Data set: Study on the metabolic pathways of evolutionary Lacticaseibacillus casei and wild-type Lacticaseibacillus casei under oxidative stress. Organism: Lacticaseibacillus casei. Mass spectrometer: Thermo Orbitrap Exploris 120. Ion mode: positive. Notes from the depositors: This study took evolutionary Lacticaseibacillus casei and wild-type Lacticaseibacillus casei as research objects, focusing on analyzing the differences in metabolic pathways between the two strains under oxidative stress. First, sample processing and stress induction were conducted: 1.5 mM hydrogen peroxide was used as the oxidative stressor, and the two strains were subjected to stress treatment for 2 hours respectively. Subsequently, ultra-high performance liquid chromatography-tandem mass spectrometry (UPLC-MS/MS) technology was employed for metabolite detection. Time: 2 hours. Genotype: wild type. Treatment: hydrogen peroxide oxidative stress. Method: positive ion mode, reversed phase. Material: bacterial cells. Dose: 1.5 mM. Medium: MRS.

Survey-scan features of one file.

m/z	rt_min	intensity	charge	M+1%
396.332	5.91	2.8e6	1	20
284.295	5.92	2.7e6	1	20
872.631	5.95	4.6e6	1	49
279.232	5.96	4.9e6	1	21
297.243	5.96	4.9e6	1	20
473.399	5.97	2.8e6	1	35
409.383	5.97	2.0e6	1	32
828.605	5.99	5.8e6	1	48
833.561	5.99	2.6e6	1	47
209.070	6.03	4.7e6	2	24
229.583	6.03	2.3e6	2	21
784.580	6.04	7.7e6	1	43
789.535	6.04	2.8e6	1	47
637.432	6.08	2.3e6	2	61
740.554	6.09	5.9e6	1	45
745.508	6.09	2.4e6	1	48
272.258	6.10	5.5e6	1	14
615.420	6.10	2.1e6	2	80
617.897	6.11	2.1e6	-	-
593.406	6.11	2.5e6	2	57
696.526	6.14	5.1e6	1	39
701.482	6.14	2.1e6	1	41
265.253	6.15	1.1e7	1	18
226.159	6.15	5.6e6	1	15
324.290	6.15	2.6e6	1	19
247.242	6.15	2.1e6	1	17
652.500	6.18	3.3e6	1	37
958.118	6.20	2.2e6	1	30
608.474	6.21	1.9e6	1	37
938.080	6.24	2.6e6	-	-
935.602	6.24	3.4e6	2	101
914.091	6.25	4.7e6	1	30
957.616	6.25	2.5e6	-	-
916.067	6.26	3.4e6	2	106
850.529	6.27	6.9e6	-	-
891.576	6.27	6.5e6	-	-
894.053	6.27	5.1e6	2	95
913.589	6.27	4.8e6	-	-
872.040	6.27	6.4e6	-	-
828.014	6.29	8.5e6	-	-
871.070	6.29	2.2e6	-	-
938.582	6.30	2.4e6	1	33
825.537	6.31	1.1e7	2	91
850.027	6.31	8.1e6	1	50
914.593	6.31	2.9e6	-	-
847.550	6.31	1.1e7	2	82
782.013	6.31	1.0e7	-	-
828.516	6.31	7.8e6	2	56
804.528	6.31	6.6e6	-	-
872.543	6.31	6.1e6	2	55
805.031	6.31	2.5e6	-	-
830.488	6.31	2.0e6	-	-
839.544	6.31	2.0e6	2	65
502.316	6.32	1.2e7	1	30
530.348	6.32	1.2e7	1	37
806.001	6.32	8.6e6	1	51
869.563	6.32	8.2e6	2	98
485.290	6.32	6.5e6	1	35
507.272	6.32	4.1e6	1	37
803.524	6.32	1.2e7	2	88
892.078	6.32	6.2e6	2	63
773.502	6.32	2.2e6	-	-
795.011	6.33	2.3e6	-	-
817.530	6.33	2.1e6	-	-
764.447	6.33	2.0e6	2	56
795.516	6.34	2.2e6	2	68
299.258	6.35	5.2e6	1	24
281.247	6.35	3.1e6	1	20
772.998	6.35	2.5e6	1	62
781.511	6.36	1.3e7	-	-
760.000	6.36	9.3e6	-	-
784.490	6.36	7.7e6	-	-
762.477	6.36	6.8e6	1	24
751.489	6.36	2.0e6	2	61
806.503	6.37	8.2e6	-	-
284.295	6.37	7.1e6	1	20
740.464	6.37	5.8e6	-	-
876.571	6.37	2.6e6	-	-
783.988	6.38	9.0e6	1	46
761.975	6.38	8.9e6	1	45
737.987	6.38	8.4e6	2	60
782.515	6.38	6.0e6	1	16
599.504	6.38	2.5e6	-	-
750.985	6.38	2.4e6	-	-
728.972	6.38	2.1e6	2	102
759.498	6.38	1.2e7	-	-
718.451	6.38	4.4e6	-	-
898.585	6.39	2.1e6	-	-
739.962	6.40	7.2e6	1	46
649.431	6.40	2.1e6	2	68
879.550	6.40	2.0e6	-	-
398.386	6.40	1.4e7	1	15
737.485	6.40	1.1e7	-	-
715.472	6.40	8.4e6	2	75
693.458	6.40	6.4e6	2	69
760.502	6.40	5.7e6	1	15
810.532	6.40	4.2e6	-	-
671.446	6.40	3.9e6	2	73
673.923	6.40	2.7e6	-	-
783.018	6.40	2.5e6	-	-
761.005	6.40	2.4e6	-	-
832.545	6.41	3.9e6	1	50
877.073	6.41	2.6e6	-	-
695.936	6.41	4.4e6	2	74
651.910	6.41	2.0e6	2	59
336.326	6.41	3.8e6	1	25
280.264	6.42	1.2e7	1	19
674.424	6.42	2.1e6	-	-
855.060	6.42	2.8e6	-	-
717.949	6.43	5.9e6	1	41
688.522	6.43	2.2e6	1	37
854.558	6.44	3.1e6	-	-
813.009	6.44	3.0e6	1	54
879.048	6.44	2.0e6	-	-
694.463	6.44	2.6e6	-	-
899.086	6.44	1.9e6	-	-
833.047	6.45	4.1e6	-	-
789.021	6.45	3.9e6	-	-
214.216	6.45	2.3e6	-	-
767.510	6.45	1.9e6	-	-
644.495	6.45	4.2e6	1	34
811.034	6.45	3.8e6	2	54
835.022	6.45	3.0e6	2	91
857.035	6.45	2.8e6	2	80
457.287	6.46	4.8e6	1	37
788.519	6.46	4.5e6	-	-
502.345	6.46	3.2e6	1	41
769.485	6.46	2.6e6	-	-
600.469	6.47	5.6e6	1	34
605.425	6.47	2.5e6	1	26
766.506	6.48	4.9e6	2	75
722.981	6.48	2.7e6	-	-
747.472	6.48	2.6e6	-	-
744.493	6.48	4.0e6	2	82
665.533	6.48	3.6e6	-	-
790.996	6.48	3.3e6	2	95
789.522	6.48	2.2e6	-	-
556.442	6.48	6.5e6	1	29
561.398	6.48	2.6e6	1	33
768.983	6.49	3.2e6	1	47
746.970	6.49	3.0e6	-	-
813.511	6.49	3.0e6	-	-
724.957	6.49	2.5e6	-	-
512.416	6.50	7.1e6	1	27
722.480	6.50	3.5e6	-	-
517.372	6.50	3.0e6	1	36
468.390	6.52	6.8e6	1	30
473.345	6.52	3.9e6	1	24
702.944	6.52	2.1e6	2	77
299.258	6.52	1.1e7	1	22
700.466	6.52	3.1e6	2	69
725.459	6.52	2.2e6	2	50
452.395	6.52	2.1e6	1	33
424.363	6.53	6.2e6	1	25
429.319	6.53	4.2e6	1	25
380.337	6.53	4.7e6	1	18
385.293	6.53	3.3e6	1	22
336.311	6.53	2.7e6	1	25
341.266	6.53	2.6e6	-	-
319.284	6.53	2.3e6	-	-
678.453	6.53	2.1e6	-	-
408.368	6.53	2.1e6	-	-
363.311	6.54	2.3e6	-	-
591.462	6.56	9.1e6	-	-
412.366	6.57	2.1e6	-	-
411.362	6.59	6.7e6	-	-
395.368	6.59	3.3e6	1	33
798.594	6.59	2.1e6	1	50
688.609	6.60	1.1e7	1	45
939.088	6.63	2.4e6	2	106
622.907	6.63	2.2e6	2	66
620.430	6.63	2.9e6	2	74
896.066	6.64	2.1e6	-	-
873.049	6.64	4.4e6	-	-
892.584	6.64	4.2e6	2	109
915.100	6.64	3.3e6	1	29
716.640	6.64	3.2e6	1	53
936.611	6.64	2.6e6	2	97
754.568	6.64	2.2e6	1	46
871.073	6.65	5.0e6	-	-
895.062	6.65	3.7e6	2	101
917.075	6.65	3.1e6	-	-
380.316	6.66	4.3e6	-	-
598.918	6.66	3.0e6	-	-
73.065	6.67	4.1e6	-	-
914.597	6.67	3.3e6	1	54
851.537	6.67	4.3e6	2	52
917.578	6.68	3.7e6	1	33
893.588	6.68	2.4e6	-	-
592.467	6.68	2.2e6	-	-
614.485	6.68	2.2e6	-	-
874.052	6.68	2.2e6	2	60
870.571	6.68	4.9e6	1	54
598.417	6.68	4.3e6	1	28
600.894	6.69	3.0e6	2	82
873.551	6.69	4.9e6	1	27
851.036	6.69	4.7e6	1	49
473.318	6.71	9.0e6	1	33
826.545	6.71	6.1e6	2	89
576.403	6.71	5.5e6	2	66
